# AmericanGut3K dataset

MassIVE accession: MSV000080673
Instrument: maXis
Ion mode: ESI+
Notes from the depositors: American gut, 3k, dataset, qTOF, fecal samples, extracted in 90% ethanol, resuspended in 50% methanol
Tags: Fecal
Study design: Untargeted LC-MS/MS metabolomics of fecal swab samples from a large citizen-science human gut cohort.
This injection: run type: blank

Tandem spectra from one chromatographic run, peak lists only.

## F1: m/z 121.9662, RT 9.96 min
50-100%: 121.9655
0-5%: 95.0615 81.0637 80.0490

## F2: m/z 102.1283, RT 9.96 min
50-100%: 102.1282 101.0706
5-20%: 102.0751 100.7690
0-5%: 101.6096

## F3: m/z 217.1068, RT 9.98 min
50-100%: 174.1046 159.0826 135.0531

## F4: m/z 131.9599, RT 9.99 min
50-100%: 121.9650
20-50%: 86.0957
5-20%: 131.9617 130.1598 106.0666
0-5%: 123.9661 122.9682 87.0926 83.8815

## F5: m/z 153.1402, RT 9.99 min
50-100%: 153.1373
5-20%: 110.0713 109.0676
0-5%: 125.1057 89.0612

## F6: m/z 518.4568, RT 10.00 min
50-100%: 518.4586
20-50%: 516.3598 515.3690
5-20%: 516.8167 516.4788 516.4126 516.3306 516.2840 515.7786 515.5532 515.4805 479.3273 444.8937 349.3016 319.3241 301.0887 263.2390 214.0125 196.0833 193.1867 171.0185 155.0158

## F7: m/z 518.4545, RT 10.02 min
50-100%: 518.4509
20-50%: 516.4290 515.3468
5-20%: 516.7874 516.4860 516.3622 516.3071 515.4304 276.2334 267.0001 239.1209 206.1033 156.0272 153.0083 137.0071 123.0120
0-5%: 516.5254 516.0417 427.4374 299.0584 171.0126 167.0712

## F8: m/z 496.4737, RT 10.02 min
50-100%: 494.5666 475.3981 171.0129
20-50%: 155.0184 153.0033 137.0086 121.0138
5-20%: 477.4109 476.4042 435.2348 272.2530 254.2491 237.2232 223.1180 172.0127 154.0008 151.0413 139.0268
0-5%: 494.0234 493.2522 421.2021 122.0159

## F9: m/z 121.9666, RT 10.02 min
50-100%: 121.9661
0-5%: 120.0773 103.9542 95.0569

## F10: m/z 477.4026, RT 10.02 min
50-100%: 475.3989 171.0140
20-50%: 477.3972 155.0183 153.0032
5-20%: 474.4781 474.3951 462.3861 431.3555 391.3055 223.1205 173.0118 172.0117 154.0000 138.0077 137.0090 136.1315 121.0127 118.9990
0-5%: 463.3765 213.0525 156.0179

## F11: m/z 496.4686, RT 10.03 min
50-100%: 494.5667 475.3994
20-50%: 476.4067
5-20%: 254.2468 223.1164 171.0134 155.0172 153.0014 137.0058 121.0121
0-5%: 391.3034 239.1152

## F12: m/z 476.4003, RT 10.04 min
50-100%: 476.4010 171.0146
20-50%: 474.2935 391.3111 153.0016 139.0243 137.0053 121.0126
5-20%: 474.3329 473.3126 457.4081 251.1783 239.1089 223.1227 221.1119 185.1332 176.0682 175.0988 157.0151 156.0176 155.0124 154.0049

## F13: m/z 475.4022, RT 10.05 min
50-100%: 475.4000
20-50%: 171.0131 153.0030 137.0090
5-20%: 473.3452 473.3051 473.2631 392.3169 391.3111 239.1163 223.1187 155.0178 154.0031 138.0067 121.0151
0-5%: 455.4191 224.1162 205.1098 173.0139 139.0222 123.0113 122.0142

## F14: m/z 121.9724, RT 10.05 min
50-100%: 82.0656

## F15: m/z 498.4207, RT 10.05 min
50-100%: 475.3986
20-50%: 476.4052 171.0138 153.0016
5-20%: 495.5707 477.3990 391.3084 254.2479 237.2230 223.1195 172.0132 155.0186 137.0082 122.0173 121.0136
0-5%: 496.8214 478.4064 239.1103 173.0106 157.0191 154.0054 139.0243

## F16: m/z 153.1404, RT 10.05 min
50-100%: 153.1376
0-5%: 111.0682 83.0614

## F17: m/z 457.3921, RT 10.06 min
50-100%: 223.1163 171.0135 155.0172 153.0013 137.0096 121.0135
20-50%: 455.2958 392.2981 391.3052 239.1160 224.1154
5-20%: 455.3283 240.1139 224.1389 176.0677 173.0101 172.0104 157.0153 153.9809 151.0032 139.0238 122.0145

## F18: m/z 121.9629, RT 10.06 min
50-100%: 121.9661
0-5%: 103.9536 94.0646 89.9779 83.0613 80.9362

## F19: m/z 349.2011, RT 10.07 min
50-100%: 347.1724
20-50%: 334.3019 332.2128 331.1003 311.0734 309.0708 304.6839 270.0646 268.0620 257.0353 222.1253 206.0070 204.0159
5-20%: 268.0382

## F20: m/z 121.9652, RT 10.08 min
50-100%: 121.9658
0-5%: 98.9502

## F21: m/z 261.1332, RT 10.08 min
50-100%: 205.0975 181.0163

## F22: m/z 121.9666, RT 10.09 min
50-100%: 121.9651
0-5%: 100.9478

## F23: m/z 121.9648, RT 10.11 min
50-100%: 121.9654
0-5%: 98.9483 80.9388

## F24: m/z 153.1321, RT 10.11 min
50-100%: 125.1102
20-50%: 127.0932 125.0899 113.0721 112.0872

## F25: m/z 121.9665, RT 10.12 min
50-100%: 121.9658
0-5%: 111.0553 103.9544 83.0616

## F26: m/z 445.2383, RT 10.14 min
50-100%: 445.2408 443.2993
20-50%: 443.3320
5-20%: 443.2545 437.8098 432.3009 429.2694 429.0899 421.9832 401.2870 343.0297 325.2773 309.0799 295.1849 233.0232 191.1441 169.0371 167.0573 165.9788
0-5%: 443.3850 429.4253 261.1327

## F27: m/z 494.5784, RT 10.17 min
50-100%: 337.2542 242.2840 155.1373
20-50%: 492.5503 492.5145 492.4077 492.3165 477.5188 474.4788 453.3311 436.2393 435.2819 435.2170 389.3916 285.2204 270.3067 267.2747 249.1809 226.9552 195.1726 158.9632 87.0437

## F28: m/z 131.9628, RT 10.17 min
50-100%: 121.9661
5-20%: 131.9608 86.0964
0-5%: 103.9590

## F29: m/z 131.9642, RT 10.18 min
50-100%: 121.9662
5-20%: 131.9620 122.9696 86.0963

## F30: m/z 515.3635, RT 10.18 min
50-100%: 515.3583
5-20%: 513.5279 513.4186 511.8507 509.9881 496.3669 447.2968 430.4619 407.3019 406.7546 405.2708 395.1974 346.3175 283.2524 198.9918 195.0058 161.0197 158.1097 147.0135 124.0839 95.0853
